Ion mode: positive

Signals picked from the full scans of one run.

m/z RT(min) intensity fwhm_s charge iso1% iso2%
774.193 4.15 1.8e1 4 - - -
1180.190 4.15 4.1e0 6 - - -
1693.446 4.16 4.1e1 3 - - -
603.117 4.16 3.0e1 4 - - -
310.035 4.16 2.3e1 4 - - -
331.553 4.16 2.2e1 3 - - -
901.148 4.16 1.8e1 3 - - -
592.256 4.16 1.1e1 5 - - -
110.024 4.16 1.1e1 6 - - -
1167.247 4.16 1.1e1 4 - - -
143.037 4.16 6.1e0 6 - - -
665.088 4.17 3.3e1 4 - - -
572.086 4.17 1.2e1 4 - - -
660.110 4.17 1.2e1 4 - - -
145.930 4.17 1.1e1 10 - - -
117.936 4.17 8.1e0 9 - - -
332.072 4.18 4.6e0 6 - - -
130.969 4.19 4.2e1 4 - - -
971.319 4.19 5.1e0 5 - - -
389.175 4.20 6.1e0 6 - - -
617.169 4.21 1.4e1 3 - - -
143.959 4.21 7.1e0 4 - - -
171.992 4.22 7.1e0 6 - - -
610.268 4.24 3.3e1 6 - - -
186.956 4.25 3.2e1 15 - - -
112.957 4.25 8.2e0 5 - - -
348.066 4.25 7.1e0 4 - - -
130.966 4.25 4.5e1 3 - - -
337.055 4.25 2.2e1 3 - - -
258.877 4.25 4.1e0 4 - - -
611.165 4.26 4.1e1 24 - - -
449.116 4.26 2.7e1 5 - - -
193.083 4.26 7.1e0 2 - - -
143.966 4.28 6.1e0 5 - - -
1189.316 4.29 2.8e1 3 - - -
1211.327 4.29 2.6e1 3 - - -
1784.495 4.29 1.6e1 2 - - -
552.315 4.30 3.4e1 4 - - -
694.093 4.30 1.7e1 3 - - -
528.059 4.30 1.7e1 3 - - -
637.236 4.30 1.5e1 4 - - -
487.035 4.30 1.1e1 3 - - -
623.126 4.30 9.1e0 3 - - -
918.360 4.30 6.1e0 3 - - -
536.232 4.30 3.9e1 2 - - -
689.115 4.30 9.1e0 4 - - -
111.521 4.30 4.1e0 5 - - -
787.230 4.31 8.3e0 5 - - -
130.007 4.32 9.1e0 4 - - -
100.512 4.33 1.0e1 7 - - -
159.964 4.33 1.0e1 6 - - -
169.984 4.34 8.8e0 3 - - -
117.941 4.35 1.3e1 7 - - -
158.004 4.35 1.7e1 7 - - -
145.932 4.35 1.4e1 4 - - -
141.962 4.36 3.9e1 9 - - -
239.128 4.36 2.6e1 2 - - -
359.236 4.36 1.1e1 3 - - -
472.036 4.37 1.8e1 4 - - -
147.045 4.38 1.9e1 2 - - -
114.971 4.38 1.0e1 6 - - -
519.220 4.38 6.1e0 5 - - -
186.961 4.40 3.4e1 5 - - -
611.157 4.40 2.5e1 5 1 52 50
665.076 4.41 2.1e1 3 - - -
608.219 4.41 1.3e1 5 - - -
1464.279 4.41 3.1e1 3 - - -
158.008 4.41 1.4e1 4 - - -
721.103 4.41 6.1e0 5 - - -
141.957 4.45 2.5e1 3 - - -
145.929 4.45 1.7e1 5 - - -
655.167 4.45 8.4e0 2 - - -
186.956 4.46 3.3e1 3 - - -
112.017 4.46 1.6e1 8 - - -
580.169 4.47 1.9e1 6 - - -
581.166 4.48 2.5e1 5 - - -
346.242 4.48 2.3e1 4 - - -
110.018 4.48 1.3e1 6 - - -
171.994 4.48 1.1e1 3 - - -
114.967 4.48 7.3e0 3 - - -
737.082 4.50 3.0e1 4 - - -
475.245 4.50 8.1e0 4 - - -
139.020 4.50 5.1e0 8 - - -
285.166 4.51 1.2e1 5 - - -
177.054 4.51 1.0e1 4 - - -
421.158 4.51 8.1e0 4 - - -
597.191 4.52 2.5e1 4 - - -
112.956 4.52 1.2e1 5 - - -
115.968 4.52 1.1e1 10 - - -
778.098 4.53 1.5e1 4 - - -
117.932 4.53 7.1e0 3 - - -
415.099 4.55 1.1e1 3 - - -
712.209 4.57 5.1e0 3 - - -
141.962 4.58 3.9e1 18 - - -
788.209 4.59 4.4e1 3 1 27 -
579.165 4.59 3.2e1 4 - - -
536.232 4.59 1.2e1 5 - - -
269.103 4.59 7.1e0 3 - - -
565.167 4.60 3.1e1 5 - - -
316.226 4.60 2.3e1 4 - - -
112.017 4.60 1.7e1 3 - - -
581.158 4.61 2.7e1 4 - - -
158.002 4.61 1.8e1 3 - - -
110.018 4.61 1.2e1 10 - - -
363.141 4.62 3.5e1 2 - - -
111.987 4.62 1.5e1 5 - - -
145.937 4.63 1.1e1 7 - - -
481.251 4.63 1.1e1 6 - - -
130.008 4.64 1.0e1 4 - - -
342.136 4.65 2.8e1 4 - - -
369.124 4.65 2.1e1 5 - - -
137.061 4.66 3.9e1 3 - - -
609.174 4.67 4.0e1 4 - - -
100.509 4.68 1.0e1 11 - - -
112.022 4.68 1.2e1 6 - - -
596.166 4.69 4.2e1 17 - - -
289.990 4.69 2.9e1 4 - - -
540.240 4.69 2.6e1 4 - - -
625.164 4.69 2.4e1 3 - - -
114.974 4.69 1.0e1 8 - - -
565.157 4.70 2.5e1 5 - - -
635.117 4.70 5.1e0 4 - - -
145.940 4.72 1.6e1 4 - - -
186.957 4.73 3.7e1 16 - - -
156.965 4.73 1.1e1 4 - - -
177.055 4.74 1.2e1 4 - - -
832.246 4.74 1.1e1 2 - - -
102.014 4.74 1.0e1 4 - - -
169.987 4.75 1.5e1 6 - - -
344.258 4.76 2.6e1 7 - - -
110.022 4.76 1.7e1 4 - - -
184.981 4.76 8.1e0 5 - - -
479.122 4.77 3.8e1 4 - - -
112.015 4.77 2.2e1 5 - - -
115.964 4.77 1.8e1 6 - - -
158.007 4.78 1.6e1 6 - - -
325.107 4.78 1.2e1 3 - - -
677.168 4.78 7.2e0 3 - - -
678.095 4.78 5.1e0 4 - - -
114.971 4.79 1.5e1 4 - - -
154.994 4.79 1.1e1 6 - - -
209.079 4.79 5.1e0 4 - - -
111.987 4.80 1.3e1 4 - - -
159.965 4.80 7.6e0 7 - - -
141.961 4.82 3.9e1 4 - - -
763.176 4.85 2.8e1 5 - - -
1104.181 4.85 1.0e1 4 - - -
650.109 4.85 6.1e0 5 - - -
1595.358 4.86 4.5e1 3 - - -
833.221 4.86 3.4e1 3 - - -
812.677 4.86 2.4e1 3 - - -
211.130 4.86 2.1e1 4 - - -
1624.356 4.86 2.0e1 3 - - -
783.660 4.86 1.1e1 5 - - -
827.134 4.87 3.9e1 3 - - -
1264.337 4.87 3.7e1 3 - - -
1511.404 4.87 3.2e1 2 - - -
1563.386 4.87 8.1e0 2 - - -
778.414 4.87 7.6e0 3 - - -
799.163 4.88 2.4e1 3 - - -
565.155 4.88 2.2e1 4 - - -
787.191 4.88 2.0e1 4 - - -
778.299 4.88 1.4e1 3 - - -
870.117 4.88 1.3e1 5 - - -
915.115 4.88 9.1e0 3 - - -
145.929 4.88 8.1e0 3 - - -
914.133 4.89 1.4e1 4 - - -
770.191 4.90 4.5e1 4 - - -
625.190 4.90 2.6e1 5 - - -
625.182 4.90 2.4e1 5 - - -
386.128 4.90 2.1e1 4 - - -
130.966 4.91 4.2e1 4 - - -
626.292 4.91 2.4e1 5 - - -
110.022 4.91 1.2e1 4 - - -
141.959 4.92 3.0e1 4 - - -
591.176 4.92 1.3e1 4 - - -
114.975 4.92 1.2e1 4 - - -
387.154 4.92 6.1e0 3 - - -
141.963 4.94 3.5e1 9 - - -
607.176 4.94 5.7e0 6 - - -
597.299 4.95 1.3e1 3 - - -
578.150 4.96 3.5e1 4 - - -
579.168 4.96 2.8e1 5 - - -
112.017 4.96 1.6e1 11 - - -
582.142 4.96 1.1e1 4 - - -
110.017 4.96 1.1e1 5 - - -
111.017 4.96 4.4e1 5 - - -
565.164 4.96 9.1e0 4 - - -
186.962 4.97 3.8e1 7 - - -
803.235 4.99 1.6e1 4 - - -
117.935 4.99 1.4e1 13 - - -
624.277 5.00 2.8e1 10 - - -
139.023 5.00 6.1e0 6 - - -
594.263 5.01 3.1e1 5 - - -
156.966 5.01 1.6e1 6 - - -
534.222 5.01 1.1e1 5 - - -
112.516 5.01 4.1e0 5 - - -
701.191 5.02 1.6e1 5 - - -
130.006 5.02 4.1e0 3 - - -
126.958 5.03 7.1e0 4 - - -
